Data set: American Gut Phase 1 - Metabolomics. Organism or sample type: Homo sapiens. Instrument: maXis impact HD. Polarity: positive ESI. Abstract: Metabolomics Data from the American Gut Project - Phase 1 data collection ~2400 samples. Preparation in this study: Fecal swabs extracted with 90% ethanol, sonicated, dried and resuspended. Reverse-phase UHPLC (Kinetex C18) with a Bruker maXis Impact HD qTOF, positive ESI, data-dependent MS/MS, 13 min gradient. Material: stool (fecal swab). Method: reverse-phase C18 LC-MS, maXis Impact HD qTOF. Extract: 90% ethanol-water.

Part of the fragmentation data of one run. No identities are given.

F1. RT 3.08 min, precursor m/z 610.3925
{"moz": [87.0447, 89.0596, 131.0685, 133.0854, 134.0886, 175.0972, 177.1114, 221.1373, 309.1915, 591.3585, 592.3613, 593.3623, 608.3846, 610.3898], "h": [22, 240, 18, 266, 17, 18, 88, 35, 16, 445, 112, 34, 999, 55]}

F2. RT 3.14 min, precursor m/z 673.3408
{"moz": [180.0942, 278.7883, 290.9711, 314.9834, 401.1776, 561.7234, 566.3629, 613.3406, 614.3580, 629.1373, 669.3597, 671.2532, 671.3480, 673.3427], "h": [21, 27, 17, 18, 16, 26, 16, 109, 24, 16, 23, 17, 999, 719]}

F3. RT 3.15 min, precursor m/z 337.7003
{"moz": [87.0438, 89.0584, 133.0875, 144.0794, 166.0896, 177.1142, 188.1029, 189.0453, 207.0500, 251.0759, 315.1573, 319.1791, 321.1202, 329.1867], "h": [155, 976, 999, 682, 580, 181, 808, 376, 165, 165, 382, 165, 162, 274]}

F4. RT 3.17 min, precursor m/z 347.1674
{"moz": [87.0393, 89.0578, 124.0779, 133.0854, 155.1083, 168.0524, 168.1117, 177.1128, 181.0660, 218.0978, 226.0941, 232.9227, 295.1036, 347.1670], "h": [109, 222, 103, 357, 139, 122, 103, 374, 155, 109, 106, 116, 129, 999]}

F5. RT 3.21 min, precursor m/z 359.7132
{"moz": [89.0596, 133.0851, 144.0767, 166.0904, 173.0806, 177.1131, 188.1027, 210.1150, 232.1297, 254.1387, 329.1919, 340.7121, 351.2005, 351.7031], "h": [999, 799, 436, 929, 132, 309, 477, 446, 228, 110, 103, 138, 352, 144]}

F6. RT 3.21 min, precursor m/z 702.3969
{"moz": [89.0607, 90.0617, 698.4482, 699.1173, 699.4533, 702.3958], "h": [18, 17, 17, 21, 54, 999]}

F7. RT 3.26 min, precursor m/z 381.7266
{"moz": [89.0599, 133.0855, 144.0771, 155.0984, 166.0913, 177.1110, 188.1023, 210.1162, 221.1382, 232.1325, 359.1774, 362.2293, 373.2152, 373.7153], "h": [999, 823, 410, 147, 516, 381, 297, 186, 154, 236, 128, 180, 710, 230]}

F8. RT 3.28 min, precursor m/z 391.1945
{"moz": [89.0600, 117.0687, 124.0783, 131.0553, 133.0856, 155.0982, 177.1116, 195.0894, 206.1143, 210.1119, 221.1400, 261.1294, 389.1817, 391.1964], "h": [222, 83, 174, 77, 519, 319, 313, 146, 235, 77, 166, 117, 105, 999]}

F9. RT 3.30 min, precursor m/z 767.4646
{"moz": [89.0624, 133.0858, 177.1105, 213.0746, 237.1396, 508.5968, 542.1351, 620.5955, 625.1260, 651.1467, 675.1918, 708.9489, 730.5038, 767.4709], "h": [198, 441, 272, 97, 97, 97, 110, 114, 101, 107, 97, 114, 97, 999]}

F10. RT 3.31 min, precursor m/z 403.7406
{"moz": [89.0590, 133.0854, 144.0777, 166.0901, 177.1115, 188.1030, 199.1236, 210.1184, 221.1392, 232.1311, 384.2421, 392.7525, 395.2285, 395.7291], "h": [938, 999, 296, 533, 404, 339, 138, 335, 184, 242, 154, 109, 578, 203]}

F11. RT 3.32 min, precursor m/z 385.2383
{"moz": [80.0558, 89.0593, 102.0664, 124.0803, 133.0855, 134.0898, 142.0824, 146.0927, 155.1007, 168.1106, 177.1123, 178.1186, 199.1276, 221.1367], "h": [173, 999, 171, 369, 870, 60, 56, 187, 293, 72, 350, 57, 63, 237]}

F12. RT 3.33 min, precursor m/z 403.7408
{"moz": [89.0594, 133.0847, 144.0768, 166.0899, 173.0787, 177.1117, 188.1025, 199.1318, 210.1164, 221.1366, 232.1263, 254.1423, 384.2358, 395.2275], "h": [999, 803, 242, 269, 111, 445, 430, 113, 291, 242, 168, 160, 266, 502]}

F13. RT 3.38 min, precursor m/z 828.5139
{"moz": [89.0595, 131.0682, 133.0856, 177.1100, 299.1512, 410.1126, 458.7873, 499.6012, 606.6464, 652.4888, 778.5901, 807.2524, 811.5097, 828.5208], "h": [196, 61, 392, 68, 63, 52, 64, 63, 56, 57, 59, 66, 74, 999]}

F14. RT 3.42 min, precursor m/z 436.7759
{"moz": [89.0596, 124.0811, 133.0845, 144.0763, 155.1004, 166.0903, 177.1119, 199.1226, 221.1378, 243.1511, 265.1593, 283.1748, 428.7563, 435.2185], "h": [999, 143, 634, 131, 86, 205, 607, 184, 446, 119, 99, 91, 95, 251]}

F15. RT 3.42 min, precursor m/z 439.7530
{"moz": [87.0457, 89.0595, 90.0648, 133.0849, 144.0763, 155.0965, 166.0902, 175.0984, 177.1123, 188.0977, 210.1146, 221.1384, 283.1762, 406.2693], "h": [98, 999, 126, 838, 349, 199, 453, 211, 692, 148, 134, 165, 102, 96]}

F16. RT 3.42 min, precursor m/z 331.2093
{"moz": [103.0366, 141.0890, 154.9398, 190.9058, 203.9057, 205.0209, 217.9693, 241.8790, 275.1447, 287.0560, 293.3407, 329.1542, 329.1925, 331.2090], "h": [17, 26, 21, 26, 19, 18, 26, 19, 24, 17, 35, 17, 101, 999]}

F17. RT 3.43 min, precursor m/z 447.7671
{"moz": [89.0601, 133.0855, 155.1026, 166.0906, 177.1112, 188.1039, 210.1154, 232.1304, 243.1530, 254.1425, 276.1607, 428.2665, 439.2523, 439.7590], "h": [760, 999, 279, 437, 340, 504, 294, 144, 134, 190, 128, 246, 572, 318]}

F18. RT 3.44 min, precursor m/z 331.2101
{"moz": [117.0602, 193.1161, 212.9162, 215.1220, 237.0844, 267.1065, 302.9285, 310.2062, 312.9857, 315.1164, 323.0972, 329.1913, 329.2365, 331.2079], "h": [35, 21, 28, 19, 22, 40, 16, 21, 28, 18, 22, 130, 25, 999]}

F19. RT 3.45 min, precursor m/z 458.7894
{"moz": [87.0419, 89.0592, 102.0693, 124.0792, 133.0856, 134.0873, 144.0763, 155.1005, 177.1124, 199.1229, 221.1404, 232.1321, 243.1526, 457.2315], "h": [164, 999, 129, 108, 558, 105, 162, 229, 903, 149, 264, 136, 269, 485]}

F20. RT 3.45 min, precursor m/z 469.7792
{"moz": [89.0597, 102.0678, 133.0856, 144.0764, 166.0920, 177.1119, 188.1047, 199.1238, 210.1159, 221.1366, 232.1302, 450.2751, 461.2659, 461.7663], "h": [711, 181, 999, 311, 297, 269, 245, 161, 303, 318, 546, 258, 412, 181]}

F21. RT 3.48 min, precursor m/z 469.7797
{"moz": [89.0606, 131.0720, 133.0852, 155.1032, 166.0891, 173.0842, 175.0965, 177.1114, 188.1017, 221.1399, 232.1316, 254.1425, 265.1716, 461.2659], "h": [759, 168, 999, 164, 239, 154, 201, 501, 365, 143, 115, 215, 232, 224]}

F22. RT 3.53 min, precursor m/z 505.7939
{"moz": [87.0454, 89.0602, 117.0909, 133.0849, 134.0900, 155.1000, 166.0826, 177.1134, 188.1043, 199.1273, 210.1215, 221.1388, 254.1417, 349.1804], "h": [118, 999, 108, 532, 80, 93, 105, 305, 315, 153, 137, 200, 80, 82]}

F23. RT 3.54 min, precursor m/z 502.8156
{"moz": [80.0538, 87.0424, 89.0596, 124.0808, 133.0844, 155.0950, 166.0899, 177.1125, 188.1002, 199.1227, 210.1213, 221.1387, 265.1640, 501.2538], "h": [115, 93, 685, 145, 999, 146, 172, 453, 159, 188, 265, 253, 153, 286]}

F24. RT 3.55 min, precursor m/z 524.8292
{"moz": [89.0605, 133.0855, 155.0974, 166.0903, 177.1134, 188.1058, 199.1245, 221.1406, 243.1491, 254.1357, 265.1665, 382.7545, 516.3366, 523.2719], "h": [729, 993, 116, 162, 639, 330, 112, 416, 94, 112, 106, 102, 96, 999]}

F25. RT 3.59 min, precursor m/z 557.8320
{"moz": [89.0593, 133.0857, 144.0776, 166.0916, 177.1111, 188.1041, 210.1141, 254.1388, 546.8406, 547.3465, 549.3193, 549.8204, 555.8572, 557.8319], "h": [843, 469, 179, 267, 256, 197, 271, 198, 305, 207, 704, 286, 260, 999]}

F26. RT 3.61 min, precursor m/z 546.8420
{"moz": [80.0550, 89.0593, 133.0854, 155.0964, 166.0890, 177.1120, 188.1043, 199.1264, 210.1201, 221.1414, 243.1505, 254.1415, 545.2856, 546.8412], "h": [70, 766, 999, 79, 158, 460, 118, 179, 120, 239, 149, 71, 339, 147]}

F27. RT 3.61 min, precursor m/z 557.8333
{"moz": [89.0593, 133.0856, 144.0748, 177.1118, 188.1050, 210.1172, 276.1617, 538.8298, 546.8406, 547.3376, 549.3151, 549.8235, 555.3589, 557.8353], "h": [999, 766, 227, 541, 314, 203, 164, 157, 504, 298, 548, 460, 308, 756]}

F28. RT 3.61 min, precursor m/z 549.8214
{"moz": [80.0550, 89.0590, 124.0813, 133.0858, 134.0917, 144.0769, 166.0914, 175.0935, 177.1129, 188.1049, 221.1374, 223.1618, 232.1272, 538.3532], "h": [78, 769, 81, 999, 78, 107, 330, 168, 306, 110, 240, 76, 132, 100]}

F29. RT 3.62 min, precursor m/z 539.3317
{"moz": [80.0553, 87.0444, 89.0581, 102.0672, 103.0354, 124.0801, 131.0686, 133.0856, 155.1008, 177.1131, 199.1261, 221.1369, 243.1528, 265.1654], "h": [106, 75, 479, 119, 79, 187, 164, 916, 295, 999, 112, 205, 172, 100]}

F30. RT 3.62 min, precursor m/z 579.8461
{"moz": [87.0449, 89.0583, 133.0842, 166.0913, 177.1117, 254.1478, 560.3387, 569.3567, 571.3295, 571.8320, 572.3291, 577.3682, 577.8669, 579.8416], "h": [204, 939, 999, 269, 722, 318, 242, 269, 851, 560, 271, 349, 281, 747]}

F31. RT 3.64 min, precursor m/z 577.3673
{"moz": [89.0586, 124.0800, 133.0878, 144.0779, 177.1107, 210.1173, 221.1384, 276.1602, 309.1901, 568.8504, 569.3491, 571.3275, 571.8298, 577.3740], "h": [999, 377, 461, 286, 674, 197, 333, 275, 219, 580, 197, 311, 205, 352]}

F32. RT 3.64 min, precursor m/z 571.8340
{"moz": [89.0599, 102.0675, 131.0668, 133.0854, 144.0787, 166.0910, 177.1119, 188.1029, 199.1264, 221.1392, 254.1399, 276.1612, 505.8095, 568.8549], "h": [999, 131, 92, 982, 209, 130, 385, 255, 236, 187, 147, 161, 100, 93]}

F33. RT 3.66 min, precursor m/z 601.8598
{"moz": [89.0594, 133.0851, 144.0745, 166.0876, 177.1100, 232.1279, 590.8690, 591.3659, 591.8800, 593.3479, 593.8452, 599.3849, 599.8796, 601.8600], "h": [908, 748, 237, 207, 164, 241, 521, 350, 160, 541, 253, 233, 338, 999]}

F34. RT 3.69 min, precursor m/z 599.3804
{"moz": [89.0583, 117.0924, 133.0858, 177.1109, 221.1382, 222.1376, 252.1620, 276.1704, 582.8548, 590.8621, 591.3701, 593.3340, 593.8415, 596.3170], "h": [636, 149, 999, 275, 395, 152, 149, 155, 223, 455, 152, 263, 226, 152]}

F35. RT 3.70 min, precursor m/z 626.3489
{"moz": [89.0590, 133.0847, 210.1161, 246.9231, 541.0141, 559.0155, 615.3635, 615.8715, 622.0258, 623.0323, 623.8789, 624.0338, 624.3759, 626.3521], "h": [56, 58, 34, 41, 56, 31, 66, 35, 51, 999, 93, 269, 96, 260]}

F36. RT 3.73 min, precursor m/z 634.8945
{"moz": [89.0589, 124.0816, 131.0695, 133.0855, 177.1126, 188.1046, 190.1187, 221.1362, 243.1494, 254.1468, 309.1859, 317.7099, 626.8919, 633.3372], "h": [999, 161, 152, 707, 437, 109, 169, 255, 204, 103, 129, 109, 163, 427]}

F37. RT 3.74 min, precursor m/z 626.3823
{"moz": [80.0535, 89.0593, 124.0800, 133.0869, 177.1118, 221.1369, 229.9212, 245.9370, 247.9328, 274.9319, 541.0145, 622.0359, 623.0312, 624.0344], "h": [40, 89, 60, 124, 69, 42, 32, 29, 34, 33, 70, 54, 999, 330]}

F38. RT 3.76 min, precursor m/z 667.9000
{"moz": [89.0591, 90.0632, 133.0847, 155.1026, 177.1120, 210.1132, 265.1640, 656.9155, 657.4091, 659.3954, 659.8899, 665.4217, 665.9205, 667.8980], "h": [245, 82, 464, 75, 221, 92, 101, 433, 182, 194, 160, 464, 201, 999]}

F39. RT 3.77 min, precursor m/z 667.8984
{"moz": [89.0594, 124.0818, 131.0694, 133.0857, 177.1115, 199.1289, 221.1395, 656.9088, 657.4133, 659.3887, 659.8854, 665.4168, 665.9212, 667.8968], "h": [681, 111, 105, 568, 297, 149, 270, 153, 130, 237, 181, 458, 414, 999]}

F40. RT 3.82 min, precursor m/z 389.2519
{"moz": [95.0822, 121.0999, 227.9218, 251.1201, 284.0868, 328.1300, 329.1254, 330.9901, 347.0762, 349.0059, 364.1666, 371.2296, 387.2299, 389.2493], "h": [20, 19, 16, 35, 17, 19, 17, 22, 27, 27, 27, 18, 108, 999]}

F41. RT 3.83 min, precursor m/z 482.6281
{"moz": [80.0535, 89.0590, 102.0673, 133.0854, 144.0741, 155.0995, 166.0934, 177.1113, 178.1157, 188.1044, 199.1253, 215.1276, 221.1403, 254.1426], "h": [184, 930, 289, 999, 152, 203, 377, 766, 181, 277, 174, 149, 309, 169]}

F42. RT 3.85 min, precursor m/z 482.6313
{"moz": [89.0584, 102.0673, 124.0801, 133.0855, 144.0781, 155.0999, 166.0909, 177.1124, 188.1025, 199.1251, 215.1247, 221.1407, 232.1299, 243.1485], "h": [999, 363, 419, 827, 302, 234, 213, 655, 264, 251, 344, 283, 279, 264]}

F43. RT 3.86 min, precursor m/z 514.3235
{"moz": [89.0604, 133.0846, 177.1084, 188.1019, 197.1150, 210.1179, 215.1284, 216.1305, 303.1855, 479.2756, 496.5961, 497.2907, 498.2912, 514.3271], "h": [179, 274, 256, 131, 174, 263, 999, 187, 235, 215, 114, 413, 177, 547]}

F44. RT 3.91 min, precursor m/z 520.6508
{"moz": [80.0549, 87.0418, 89.0600, 102.0674, 117.0927, 124.0795, 133.0868, 146.0928, 155.0991, 166.0908, 177.1121, 178.1104, 199.1204, 221.1369], "h": [198, 147, 612, 251, 103, 351, 999, 176, 388, 179, 318, 111, 113, 104]}

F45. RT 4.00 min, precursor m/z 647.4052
{"moz": [89.0585, 133.0869, 197.1251, 215.1280, 216.1315, 241.1411, 259.1546, 303.1776, 347.2017, 391.2295, 611.3685, 629.3762, 630.3791, 647.4027], "h": [192, 149, 63, 999, 115, 53, 185, 66, 47, 92, 86, 138, 92, 216]}

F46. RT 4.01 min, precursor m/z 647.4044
{"moz": [89.0583, 97.1019, 177.1150, 189.1158, 215.1272, 216.1295, 259.1541, 303.1848, 347.2134, 611.3650, 629.3745, 630.3827, 644.0054, 647.3989], "h": [155, 75, 137, 65, 999, 173, 139, 123, 116, 139, 314, 126, 158, 399]}

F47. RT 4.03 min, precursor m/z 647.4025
{"moz": [89.0587, 97.1057, 133.0855, 155.1033, 215.1286, 216.1340, 259.1486, 303.1812, 435.2562, 611.3694, 629.3792, 644.0123, 645.3122, 647.4051], "h": [155, 98, 183, 66, 999, 78, 162, 235, 84, 169, 96, 136, 98, 295]}

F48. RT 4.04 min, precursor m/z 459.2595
{"moz": [89.0596, 90.0593, 133.0887, 146.0948, 155.1008, 173.0132, 177.1136, 203.1034, 283.0739, 287.1510, 289.0685, 379.1802, 427.2261, 459.2589], "h": [75, 70, 210, 166, 83, 75, 156, 81, 72, 91, 75, 81, 86, 999]}

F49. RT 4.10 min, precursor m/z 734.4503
{"moz": [89.0593, 177.1113, 215.1277, 216.1367, 303.1836, 304.1909, 341.1923, 346.0915, 459.2824, 659.6917, 692.3597, 713.3916, 718.4213, 734.4582], "h": [153, 165, 999, 257, 333, 98, 98, 134, 104, 113, 104, 110, 156, 859]}

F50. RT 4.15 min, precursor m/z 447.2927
{"moz": [119.0871, 142.9458, 149.0222, 189.1090, 296.1828, 387.1044, 388.1517, 427.1412, 427.2553, 428.3140, 430.3333, 445.2305, 445.2814, 447.2960], "h": [22, 20, 32, 22, 20, 21, 19, 37, 27, 50, 18, 23, 21, 999]}

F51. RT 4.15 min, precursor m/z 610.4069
{"moz": [121.1029, 124.0557, 133.0812, 180.1005, 203.1070, 209.1207, 392.2474, 494.3124, 495.3151, 500.3315, 501.3552, 592.3602, 592.3939, 610.4025], "h": [89, 91, 100, 105, 222, 142, 114, 290, 107, 107, 112, 89, 219, 999]}

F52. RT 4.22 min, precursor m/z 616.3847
{"moz": [89.0598, 208.9681, 227.9272, 229.1428, 245.9350, 246.9219, 247.9323, 274.9328, 287.9475, 309.9521, 393.9707, 413.9807, 475.9935, 540.0083], "h": [656, 540, 534, 999, 630, 438, 520, 725, 486, 534, 472, 766, 807, 800]}

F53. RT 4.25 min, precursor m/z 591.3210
{"moz": [102.9314, 115.0762, 153.0837, 199.1313, 200.1449, 299.1411, 319.1599, 321.1317, 406.2065, 466.2437, 467.2412, 468.2306, 589.2967, 591.3267], "h": [64, 87, 60, 224, 73, 136, 64, 69, 140, 291, 200, 86, 122, 999]}

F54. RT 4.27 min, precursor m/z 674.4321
{"moz": [80.0561, 89.0592, 122.1004, 127.1050, 133.0874, 163.0297, 177.1187, 199.1302, 200.1394, 349.2661, 375.2041, 490.7832, 672.2533, 674.4373], "h": [135, 159, 156, 105, 406, 119, 149, 999, 102, 105, 115, 112, 108, 582]}

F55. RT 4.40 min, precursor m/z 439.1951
{"moz": [159.1181, 167.0678, 195.1565, 248.9301, 286.1731, 295.9871, 303.1360, 319.1592, 321.1524, 379.1700, 381.1892, 419.2943, 437.2504, 439.1964], "h": [129, 61, 64, 59, 59, 73, 84, 59, 61, 150, 93, 59, 102, 999]}

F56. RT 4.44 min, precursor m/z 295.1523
{"moz": [91.0464, 95.0851, 153.1255, 155.1062, 175.1066, 196.8595, 213.1503, 217.1160, 219.2123, 235.0045, 235.0905, 235.1283, 246.0916, 295.1486], "h": [42, 79, 140, 38, 33, 36, 63, 34, 38, 36, 37, 136, 37, 999]}

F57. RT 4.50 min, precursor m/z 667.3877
{"moz": [89.0596, 113.0580, 146.0947, 175.0955, 177.1197, 217.0140, 335.1755, 350.1566, 479.1122, 541.2012, 558.0211, 647.4036, 665.6008, 667.3951], "h": [142, 62, 82, 76, 54, 54, 55, 60, 62, 60, 54, 52, 59, 999]}

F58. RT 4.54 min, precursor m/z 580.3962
{"moz": [89.0568, 133.0872, 173.1391, 177.0920, 259.1334, 284.7568, 308.9110, 321.2416, 373.2738, 405.0381, 418.3010, 562.3832, 563.3782, 564.3868], "h": [62, 97, 46, 60, 66, 48, 45, 46, 130, 52, 61, 999, 353, 70]}

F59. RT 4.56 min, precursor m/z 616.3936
{"moz": [177.1126, 243.9384, 245.9359, 246.9153, 247.9307, 274.9340, 289.9456, 329.9601, 331.9561, 393.9692, 500.2993, 539.9993, 598.3873, 616.3931], "h": [26, 39, 68, 22, 21, 35, 22, 23, 21, 21, 24, 45, 44, 999]}

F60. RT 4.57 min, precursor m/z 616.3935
{"moz": [193.0951, 243.9434, 245.9361, 247.9328, 269.9399, 289.9402, 351.9574, 391.9780, 393.9735, 542.3276, 558.0167, 598.3768, 599.3855, 616.3919], "h": [19, 16, 18, 17, 19, 23, 26, 15, 19, 24, 18, 27, 18, 999]}
